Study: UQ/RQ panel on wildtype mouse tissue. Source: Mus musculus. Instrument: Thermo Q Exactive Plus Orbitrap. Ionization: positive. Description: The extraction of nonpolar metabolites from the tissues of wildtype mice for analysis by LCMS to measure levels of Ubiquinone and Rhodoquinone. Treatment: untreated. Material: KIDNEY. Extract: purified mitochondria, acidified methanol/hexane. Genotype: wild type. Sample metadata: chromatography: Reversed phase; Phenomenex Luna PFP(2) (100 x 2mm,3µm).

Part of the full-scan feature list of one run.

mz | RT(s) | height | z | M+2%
844.487 | 619 | 3.6e4 | - | -
863.565 | 619 | 4.0e4 | - | -
800.666 | 619 | 3.7e4 | - | -
908.489 | 619 | 3.6e4 | - | -
797.522 | 619 | 1.3e5 | 1 | -
826.553 | 619 | 4.3e4 | - | -
854.561 | 619 | 5.1e4 | - | -
890.580 | 619 | 7.1e4 | - | -
799.680 | 620 | 4.6e4 | - | -
881.486 | 620 | 4.3e4 | - | -
864.447 | 620 | 4.0e4 | - | -
884.532 | 620 | 9.4e4 | - | -
899.731 | 620 | 6.5e4 | - | -
926.529 | 620 | 3.9e4 | - | -
875.482 | 620 | 4.6e4 | - | -
802.448 | 620 | 4.2e4 | - | -
857.569 | 620 | 3.6e4 | - | -
824.449 | 620 | 6.0e4 | - | -
949.500 | 620 | 3.6e4 | - | -
845.536 | 621 | 4.8e4 | - | -
884.526 | 621 | 9.5e4 | - | -
799.661 | 621 | 4.9e4 | 1 | -
861.532 | 621 | 3.9e4 | - | -
844.510 | 621 | 4.3e4 | - | -
755.553 | 621 | 4.0e4 | - | -
944.481 | 621 | 3.7e4 | - | -
937.450 | 622 | 3.6e4 | - | -
943.479 | 622 | 5.4e4 | - | -
925.736 | 622 | 4.2e4 | - | -
854.551 | 622 | 5.2e4 | 1 | -
797.518 | 622 | 1.2e5 | - | -
831.582 | 622 | 6.2e4 | - | -
824.446 | 622 | 6.1e4 | - | -
861.547 | 622 | 5.6e4 | - | -
858.584 | 623 | 4.7e4 | - | -
892.494 | 623 | 5.4e4 | 1 | -
926.543 | 623 | 3.9e4 | - | -
800.529 | 623 | 4.1e4 | - | -
772.529 | 623 | 1.5e5 | - | -
934.532 | 623 | 5.5e4 | - | -
868.460 | 623 | 5.2e4 | - | -
879.562 | 623 | 3.7e4 | - | -
882.483 | 623 | 7.1e4 | - | -
869.549 | 623 | 4.6e4 | - | -
831.698 | 624 | 6.8e4 | 1 | -
826.564 | 624 | 4.4e4 | - | -
845.538 | 624 | 4.1e4 | - | -
848.461 | 624 | 5.0e4 | - | -
797.522 | 624 | 1.0e5 | - | -
854.550 | 624 | 4.3e4 | - | -
913.590 | 624 | 6.0e4 | - | -
842.599 | 624 | 4.3e4 | - | -
831.559 | 624 | 6.6e4 | - | -
934.549 | 624 | 4.5e4 | - | -
826.548 | 624 | 3.8e4 | - | -
853.546 | 625 | 4.1e4 | - | -
763.620 | 625 | 1.5e5 | - | -
861.548 | 625 | 5.7e4 | - | -
825.457 | 625 | 4.2e4 | - | -
926.523 | 625 | 4.2e4 | 1 | -
949.505 | 625 | 4.1e4 | - | -
869.549 | 625 | 4.5e4 | - | -
890.580 | 626 | 5.6e4 | - | -
797.531 | 626 | 1.1e5 | 1 | -
863.565 | 626 | 4.6e4 | - | -
880.607 | 626 | 7.5e4 | - | -
875.481 | 626 | 4.4e4 | - | -
869.556 | 626 | 4.3e4 | - | -
730.567 | 626 | 4.1e4 | - | -
822.609 | 626 | 1.4e5 | 1 | -
874.715 | 626 | 7.2e4 | - | -
845.539 | 626 | 4.3e4 | - | -
897.469 | 626 | 4.1e4 | - | -
772.512 | 627 | 1.5e5 | 1 | -
860.512 | 627 | 8.5e4 | - | -
798.538 | 627 | 7.6e4 | - | -
824.441 | 627 | 6.2e4 | - | -
851.487 | 627 | 5.9e4 | - | -
799.662 | 627 | 5.8e4 | - | -
942.477 | 627 | 5.6e4 | - | -
722.488 | 627 | 5.5e4 | - | -
753.555 | 627 | 6.6e4 | - | -
824.451 | 627 | 7.3e4 | - | -
858.476 | 627 | 6.9e4 | - | -
892.493 | 627 | 5.0e4 | - | -
943.494 | 627 | 5.1e4 | - | -
966.473 | 628 | 3.8e4 | - | -
854.565 | 628 | 5.7e4 | - | -
869.550 | 628 | 4.1e4 | - | -
842.586 | 628 | 5.5e4 | - | -
868.461 | 628 | 5.2e4 | - | -
892.494 | 628 | 4.0e4 | - | -
823.453 | 628 | 3.9e4 | - | -
831.704 | 628 | 6.6e4 | - | -
965.475 | 628 | 4.6e4 | - | -
831.558 | 629 | 7.2e4 | - | -
755.553 | 629 | 5.9e4 | - | -
914.571 | 629 | 4.1e4 | - | -
797.522 | 629 | 1.0e5 | - | -
845.538 | 629 | 4.1e4 | - | -
